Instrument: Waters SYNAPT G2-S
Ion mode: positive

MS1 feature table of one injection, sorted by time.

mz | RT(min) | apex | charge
144.976 | 5.79 | 1.1e2 | -
114.953 | 5.80 | 1.2e2 | -
293.105 | 5.80 | 1.1e2 | -
182.956 | 5.81 | 3.2e2 | -
172.128 | 5.81 | 2.0e2 | -
115.959 | 5.81 | 1.2e2 | -
179.102 | 5.81 | 1.1e2 | -
94.958 | 5.82 | 3.0e2 | -
215.086 | 5.82 | 2.3e2 | -
97.984 | 5.82 | 1.3e2 | -
110.002 | 5.82 | 1.3e2 | -
97.955 | 5.82 | 1.0e2 | -
166.954 | 5.83 | 2.6e2 | -
105.946 | 5.83 | 2.1e2 | -
209.978 | 5.83 | 1.9e2 | -
98.978 | 5.83 | 1.3e2 | -
125.983 | 5.83 | 1.2e2 | -
282.906 | 5.83 | 1.1e2 | -
368.271 | 5.83 | 9.2e1 | -
187.120 | 5.84 | 2.3e2 | -
136.917 | 5.84 | 1.5e2 | -
126.981 | 5.84 | 1.3e2 | -
328.235 | 5.85 | 3.0e2 | -
245.097 | 5.85 | 2.5e2 | -
293.110 | 5.85 | 1.8e2 | -
321.132 | 5.86 | 2.3e2 | -
91.047 | 5.86 | 1.7e2 | -
384.268 | 5.86 | 1.7e2 | -
144.075 | 5.89 | 4.7e2 | -
200.143 | 5.89 | 4.5e2 | -
199.177 | 5.89 | 3.2e2 | -
284.239 | 5.89 | 3.0e2 | -
209.924 | 5.89 | 2.6e2 | -
236.936 | 5.89 | 2.1e2 | -
214.139 | 5.89 | 1.7e2 | -
100.925 | 5.89 | 9.9e1 | -
114.085 | 5.91 | 3.9e2 | -
158.091 | 5.91 | 3.7e2 | -
118.080 | 5.91 | 2.5e2 | -
138.982 | 5.91 | 2.5e2 | -
